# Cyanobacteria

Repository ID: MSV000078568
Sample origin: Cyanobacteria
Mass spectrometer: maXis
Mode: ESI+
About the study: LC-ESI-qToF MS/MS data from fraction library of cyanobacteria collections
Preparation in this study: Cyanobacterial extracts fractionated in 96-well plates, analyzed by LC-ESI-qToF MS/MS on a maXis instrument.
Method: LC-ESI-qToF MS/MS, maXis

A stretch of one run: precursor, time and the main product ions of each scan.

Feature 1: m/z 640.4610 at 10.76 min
- (144.177 26)
- (150.123 26)
- (158.971 27)
- (210.998 30)
- (211.065 28)
- (221.136 27)
- (244.207 29)
- (247.122 24)
- (255.236 45)
- (261.100 24)
- (283.265 100)
- (300.997 25)
- (323.284 26)
- (330.239 25)
- (354.286 26)
- (366.215 24)
- (442.298 27)
- (458.408 30)
- (507.341 24)
- (530.296 30)
- (546.382 28)
- (569.314 47)
- (571.297 24)
- (583.678 24)
- (597.487 38)
- (606.859 25)
- (606.913 25)
- (607.379 30)
- (631.946 25)
- (636.530 25)
- (637.444 39)
- (637.510 25)
- (637.604 26)
- (638.412 44)
- (638.483 42)
- (638.889 24)

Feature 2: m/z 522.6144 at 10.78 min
- (133.086 8)
- (165.107 7)
- (184.887 9)
- (193.127 7)
- (226.948 8)
- (258.250 7)
- (270.322 13)
- (271.146 21)
- (272.328 7)
- (283.270 8)
- (287.208 8)
- (303.938 7)
- (314.256 7)
- (320.864 8)
- (321.894 7)
- (323.177 7)
- (385.903 7)
- (387.869 7)
- (389.846 9)
- (392.900 8)
- (397.287 16)
- (437.237 8)
- (441.298 12)
- (442.297 9)
- (443.305 10)
- (484.413 100)
- (485.419 21)
- (486.289 7)
- (486.421 16)
- (487.415 11)
- (503.302 12)
- (519.358 10)
- (519.443 10)
- (520.308 7)
- (520.388 45)
- (520.576 14)

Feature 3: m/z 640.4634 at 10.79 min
- (137.135 46)
- (164.035 49)
- (173.152 48)
- (210.225 48)
- (214.157 65)
- (223.167 50)
- (226.946 72)
- (272.194 49)
- (282.250 47)
- (283.263 100)
- (284.258 51)
- (300.966 57)
- (304.979 56)
- (316.308 48)
- (344.235 47)
- (399.271 48)
- (407.707 52)
- (428.257 46)
- (453.298 50)
- (471.114 70)
- (473.130 51)
- (501.372 50)
- (520.606 50)
- (554.870 54)
- (571.416 50)
- (576.888 51)
- (605.840 48)
- (623.393 50)
- (623.498 50)
- (629.453 46)
- (632.276 51)
- (637.381 47)
- (637.471 92)
- (637.528 67)
- (638.457 78)
- (638.917 53)

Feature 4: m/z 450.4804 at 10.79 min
- (111.015 72)
- (149.034 83)
- (152.067 67)
- (184.890 63)
- (186.220 97)
- (197.976 58)
- (214.256 63)
- (219.209 58)
- (226.961 95)
- (242.950 90)
- (244.946 68)
- (269.261 58)
- (284.283 52)
- (293.176 63)
- (324.330 58)
- (338.336 62)
- (380.131 62)
- (381.294 65)
- (383.182 88)
- (385.174 87)
- (395.361 58)
- (403.316 63)
- (412.287 77)
- (413.269 48)
- (447.257 70)
- (447.367 85)
- (447.783 100)
- (448.275 68)
- (448.499 63)

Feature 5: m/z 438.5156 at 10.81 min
- (139.105 65)
- (156.102 52)
- (171.015 77)
- (172.123 52)
- (172.201 73)
- (173.074 48)
- (179.104 70)
- (214.967 51)
- (242.296 63)
- (243.238 61)
- (253.252 67)
- (259.114 53)
- (268.034 85)
- (299.149 70)
- (300.983 78)
- (301.195 49)
- (315.175 100)
- (330.394 63)
- (338.032 52)
- (371.170 73)
- (372.151 52)
- (372.186 52)
- (373.154 54)
- (384.686 56)
- (395.380 70)
- (404.807 65)
- (411.156 62)
- (428.887 48)
- (435.193 52)
- (435.374 67)
- (436.331 52)
- (436.494 48)

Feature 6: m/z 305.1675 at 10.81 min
- (107.966 30)
- (285.124 41)
- (285.185 31)
- (302.299 39)
- (303.098 36)
- (303.144 100)
- (303.195 45)
- (303.234 33)

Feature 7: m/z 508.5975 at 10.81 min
- (97.060 14)
- (121.068 14)
- (155.070 17)
- (166.095 22)
- (227.131 15)
- (228.140 17)
- (256.297 14)
- (270.292 18)
- (280.264 16)
- (282.313 16)
- (284.318 14)
- (302.981 15)
- (307.102 15)
- (309.169 18)
- (311.258 14)
- (318.381 15)
- (343.220 14)
- (368.216 14)
- (369.378 16)
- (399.250 15)
- (417.363 15)
- (439.160 15)
- (441.294 100)
- (442.304 56)
- (448.452 14)
- (457.909 14)
- (460.019 15)
- (471.100 28)
- (472.515 15)
- (474.329 17)
- (488.361 18)
- (492.561 14)
- (505.326 15)
- (505.466 18)
- (506.330 17)
- (506.580 15)

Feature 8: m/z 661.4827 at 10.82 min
- (122.104 63)
- (184.892 100)
- (204.083 51)
- (223.128 60)
- (226.950 85)
- (230.934 52)
- (233.079 70)
- (235.128 52)
- (252.875 51)
- (253.863 51)
- (277.182 53)
- (289.146 63)
- (300.200 73)
- (311.296 52)
- (320.860 56)
- (335.225 51)
- (355.179 51)
- (361.237 56)
- (362.941 67)
- (375.247 54)
- (397.269 51)
- (423.163 54)
- (524.806 68)
- (573.438 53)
- (591.268 49)
- (592.486 54)
- (592.821 49)
- (595.387 54)
- (628.350 52)
- (629.497 49)
- (637.418 58)
- (639.052 71)
- (658.471 78)
- (658.561 66)
- (659.112 51)
- (659.528 71)

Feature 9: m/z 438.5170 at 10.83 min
- (127.039 47)
- (189.076 43)
- (214.251 88)
- (232.988 48)
- (235.000 49)
- (235.058 42)
- (242.280 42)
- (243.297 65)
- (252.161 55)
- (255.228 45)
- (269.185 45)
- (270.319 51)
- (287.113 69)
- (315.153 49)
- (339.222 57)
- (369.152 49)
- (371.165 100)
- (373.231 53)
- (389.186 73)
- (396.972 58)
- (399.875 43)
- (401.731 42)
- (402.285 49)
- (409.214 43)
- (421.327 53)
- (435.881 34)
- (436.231 47)

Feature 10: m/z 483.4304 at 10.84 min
- (125.136 7)
- (128.962 6)
- (136.137 12)
- (241.148 7)
- (243.949 7)
- (251.221 11)
- (260.159 6)
- (262.213 6)
- (281.270 25)
- (282.269 7)
- (286.198 7)
- (287.209 8)
- (312.361 7)
- (328.210 6)
- (344.164 6)
- (413.289 7)
- (416.413 8)
- (418.437 8)
- (441.299 100)
- (442.294 35)
- (443.303 11)
- (444.413 13)
- (446.466 7)
- (451.288 6)
- (452.403 15)
- (480.336 8)
- (480.395 44)
- (480.444 8)
- (480.551 21)
- (481.259 44)
- (481.401 19)
- (481.487 8)
- (481.555 45)

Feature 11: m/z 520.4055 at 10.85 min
- (92.982 23)
- (129.989 23)
- (226.260 25)
- (236.151 26)
- (255.114 21)
- (270.264 21)
- (270.318 75)
- (292.961 22)
- (314.213 21)
- (359.327 21)
- (388.852 24)
- (389.151 22)
- (389.913 21)
- (411.027 26)
- (413.261 22)
- (441.299 46)
- (442.295 32)
- (453.363 53)
- (454.973 23)
- (477.315 44)
- (478.433 23)
- (484.406 59)
- (485.429 44)
- (485.797 29)
- (506.544 23)
- (517.388 100)
- (517.549 35)
- (517.827 23)
- (518.386 85)
- (518.563 39)

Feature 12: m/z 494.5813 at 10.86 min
- (107.073 16)
- (122.097 14)
- (135.120 16)
- (149.021 15)
- (158.964 15)
- (165.092 20)
- (214.250 15)
- (226.951 100)
- (226.988 24)
- (227.125 17)
- (242.284 14)
- (270.319 18)
- (270.974 15)
- (278.871 15)
- (287.201 16)
- (292.279 29)
- (362.947 22)
- (382.061 18)
- (405.324 14)
- (427.274 18)
- (450.471 93)
- (451.467 28)
- (452.456 16)
- (455.312 91)
- (456.317 21)
- (457.320 30)
- (459.401 15)
- (460.472 16)
- (463.268 14)
- (480.410 16)
- (491.319 15)
- (491.452 36)
- (491.533 17)
- (492.362 18)
- (492.464 80)
- (492.560 22)
